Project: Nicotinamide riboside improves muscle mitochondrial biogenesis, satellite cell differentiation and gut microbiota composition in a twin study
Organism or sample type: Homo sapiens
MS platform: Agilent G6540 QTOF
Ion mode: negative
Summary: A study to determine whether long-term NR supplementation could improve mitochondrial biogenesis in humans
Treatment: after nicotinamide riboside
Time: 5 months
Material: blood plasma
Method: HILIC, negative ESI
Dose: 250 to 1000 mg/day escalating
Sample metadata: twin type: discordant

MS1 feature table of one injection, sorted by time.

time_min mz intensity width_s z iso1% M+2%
2.52 683.005 1.0e3 7 - - -
2.52 574.995 9.9e2 29 - - -
2.52 606.998 9.9e2 53 - - -
2.52 728.998 9.9e2 41 - - -
2.52 272.998 9.4e2 11 - - -
2.52 520.997 9.1e2 24 - - -
2.52 192.991 9.0e2 57 - - -
2.52 342.992 8.9e2 7 - - -
2.52 596.995 8.8e2 10 - - -
2.53 532.999 1.4e3 9 - - -
2.53 448.995 1.3e3 56 - - -
2.53 542.994 1.1e3 11 - - -
2.53 256.989 1.1e3 28 - - -
2.53 664.998 1.1e3 53 - - -
2.53 292.987 1.1e3 12 - - -
2.53 686.999 1.1e3 88 - - -
2.53 414.999 1.1e3 17 - - -
2.53 695.007 1.1e3 8 - - -
2.53 554.994 1.0e3 8 - - -
2.53 366.994 1.0e3 6 - - -
2.53 354.994 9.7e2 12 - - -
2.53 282.997 9.5e2 10 - - -
2.53 291.001 9.5e2 16 - - -
2.53 608.998 9.5e2 25 - - -
2.53 583.002 9.0e2 4 - - -
2.53 949.008 8.8e2 11 - - -
2.54 488.996 1.4e3 37 - - -
2.54 423.001 1.4e3 10 - - -
2.54 569.007 1.2e3 6 - - -
2.54 191.019 1.1e3 6 - - -
2.54 410.993 1.1e3 11 - - -
2.54 388.999 1.1e3 8 - - -
2.54 412.998 1.0e3 12 - - -
2.54 478.998 1.0e3 9 - - -
2.54 850.999 1.0e3 12 - - -
2.54 500.995 1.0e3 4 - - -
2.54 250.993 9.5e2 13 - - -
2.54 579.002 9.0e2 8 - - -
2.54 661.008 8.9e2 4 - - -
2.55 346.994 1.2e3 13 - - -
2.55 512.993 1.1e3 11 - - -
2.55 332.996 1.1e3 4 - - -
2.55 643.001 9.7e2 28 - - -
2.55 446.996 9.6e2 23 - - -
2.56 464.998 1.4e3 24 - - -
2.56 314.993 1.2e3 16 - - -
2.56 428.995 1.1e3 24 - - -
2.56 528.997 1.0e3 48 - - -
2.56 743.002 9.9e2 18 - - -
2.56 676.998 9.7e2 31 - - -
2.56 362.999 9.4e2 7 - - -
2.56 638.998 9.3e2 28 - - -
2.56 755.002 9.0e2 40 - - -
2.56 946.995 8.9e2 15 - - -
2.57 394.993 1.2e3 4 - - -
2.57 570.996 1.2e3 43 - - -
2.57 548.998 1.1e3 24 - - -
2.58 573.001 1.1e3 7 - - -
2.59 336.994 1.4e3 6 - - -
2.59 636.994 1.3e3 12 - - -
2.59 537.000 1.3e3 68 - - -
2.59 398.998 1.1e3 23 - - -
2.59 278.989 1.1e3 9 - - -
2.59 508.988 9.6e2 4 - - -
2.59 618.996 8.9e2 2 - - -
2.60 430.991 9.7e2 15 - - -
2.61 380.994 1.1e3 45 - - -
2.61 590.995 1.1e3 13 - - -
2.61 510.997 1.1e3 33 - - -
2.61 362.990 9.6e2 14 - - -
2.61 432.999 9.5e2 9 - - -
2.62 342.030 1.3e3 14 - - -
2.62 342.989 1.2e3 38 - - -
2.62 244.986 1.2e3 6 - - -
2.62 625.002 9.9e2 23 - - -
2.63 218.988 1.3e3 8 - - -
2.63 552.996 1.1e3 35 - - -
2.63 595.000 1.0e3 26 - - -
2.63 855.000 9.3e2 10 - - -
2.64 486.993 1.2e3 9 - - -
2.64 644.990 1.2e3 4 - - -
2.64 388.998 1.1e3 6 - - -
2.64 378.996 1.1e3 34 - - -
2.64 465.001 9.9e2 6 - - -
2.64 410.997 9.9e2 6 - - -
2.64 661.004 9.7e2 5 - - -
2.64 589.001 9.5e2 6 - - -
2.65 532.996 1.1e3 13 - - -
2.65 412.992 9.9e2 12 - - -
2.65 783.005 9.3e2 20 - - -
2.65 724.999 9.3e2 11 - - -
2.65 803.005 9.0e2 24 - - -
2.66 550.998 1.1e3 5 - - -
2.66 614.996 9.7e2 17 - - -
2.66 671.000 9.4e2 34 - - -
2.66 694.994 9.0e2 16 - - -
2.66 348.993 9.0e2 18 - - -
2.67 632.998 1.2e3 41 - - -
2.67 640.997 1.1e3 12 - - -
2.67 617.001 1.1e3 5 - - -
2.67 562.992 9.8e2 6 - - -
2.67 716.990 9.6e2 6 - - -
2.67 662.991 9.3e2 6 - - -
2.67 286.986 9.2e2 9 - - -
2.68 648.998 1.1e3 29 - - -
2.68 613.004 1.0e3 12 - - -
2.68 572.994 9.5e2 10 - - -
2.69 588.990 1.4e3 4 - - -
2.69 524.989 1.2e3 7 - - -
2.69 368.988 1.1e3 23 - - -
2.69 597.002 1.1e3 6 - - -
2.69 360.993 1.1e3 17 - - -
2.69 637.005 9.9e2 17 - - -
2.69 763.004 9.5e2 26 - - -
2.70 564.994 1.2e3 18 - - -
2.70 624.996 1.0e3 8 - - -
2.70 580.994 9.5e2 6 - - -
2.71 450.994 1.4e3 7 - - -
2.71 474.995 1.1e3 36 - - -
2.71 352.989 1.1e3 6 - - -
2.71 322.994 1.1e3 26 - - -
2.71 584.996 9.7e2 35 - - -
2.71 663.003 9.5e2 10 - - -
2.71 312.991 9.4e2 21 - - -
2.71 499.000 9.3e2 3 - - -
2.71 236.983 9.0e2 7 - - -
2.71 366.999 9.0e2 19 - - -
2.72 340.997 1.2e3 7 - - -
2.72 505.000 1.2e3 5 - - -
2.72 416.997 1.1e3 39 - - -
2.72 520.994 9.7e2 15 - - -
2.72 568.999 9.3e2 35 - - -
2.72 721.002 9.2e2 16 - - -
2.73 490.997 1.2e3 26 1 39 -
2.73 488.994 1.0e3 11 - - -
2.73 713.006 1.0e3 15 - - -
2.73 740.998 9.0e2 12 - - -
2.73 827.013 8.8e2 5 - - -
2.73 800.999 8.8e2 9 - - -
2.74 452.997 1.2e3 28 - - -
2.74 444.991 1.0e3 15 - - -
2.74 709.005 9.8e2 31 - - -
2.75 631.003 1.3e3 10 - - -
2.75 436.994 1.1e3 31 - - -
2.75 632.997 1.1e3 29 - - -
2.75 563.001 1.0e3 25 - - -
2.75 464.994 9.4e2 7 - - -
2.75 558.995 9.2e2 12 - - -
2.76 581.000 1.1e3 53 - - -
2.76 498.992 1.1e3 7 - - -
2.76 651.000 1.1e3 37 - - -
2.76 614.999 9.5e2 6 - - -
2.77 486.996 1.2e3 12 - - -
2.77 352.994 1.1e3 14 - - -
2.77 620.996 1.0e3 26 - - -
2.77 552.990 9.3e2 8 - - -
2.78 516.995 1.3e3 9 - - -
2.78 645.000 1.1e3 4 - - -
2.78 636.998 1.1e3 24 - - -
2.78 612.996 1.1e3 26 - - -
2.78 751.005 1.0e3 20 - - -
2.78 546.996 9.4e2 22 - - -
2.79 396.996 1.4e3 15 - - -
2.79 424.988 1.2e3 12 - - -
2.79 697.001 1.1e3 28 - - -
2.79 749.000 1.0e3 57 - - -
2.79 328.995 8.9e2 7 - - -
2.80 422.999 1.4e3 29 - - -
2.80 306.995 1.2e3 10 - - -
2.80 370.994 1.1e3 9 - - -
2.80 250.995 1.0e3 17 - - -
2.80 526.988 1.0e3 7 - - -
2.81 478.996 1.2e3 31 - - -
2.81 460.994 9.6e2 21 - - -
2.82 218.989 1.3e3 26 - - -
2.82 430.997 1.2e3 21 - - -
2.82 530.998 1.2e3 56 - - -
2.82 398.995 1.1e3 26 - - -
2.82 468.992 9.9e2 4 - - -
2.82 619.004 8.9e2 7 - - -
2.82 316.993 8.8e2 4 - - -
2.83 666.997 1.2e3 40 - - -
2.83 434.994 1.1e3 32 - - -
2.83 226.994 1.1e3 9 - - -
2.83 508.992 1.1e3 17 - - -
2.83 611.000 9.9e2 20 - - -
2.83 793.008 8.8e2 6 - - -
2.84 314.989 1.2e3 6 - - -
2.84 595.007 9.6e2 5 - - -
2.85 258.999 1.1e3 20 - - -
2.85 354.995 9.4e2 7 - - -
2.85 236.979 9.3e2 5 - - -
2.85 284.996 9.3e2 12 - - -
2.85 743.008 9.1e2 6 - - -
2.86 488.999 1.1e3 7 - - -
2.86 454.998 1.0e3 25 - - -
2.86 1033.992 1.0e3 42 - - -
2.86 262.995 9.6e2 4 - - -
2.86 705.007 9.2e2 7 - - -
2.86 759.012 8.9e2 8 - - -
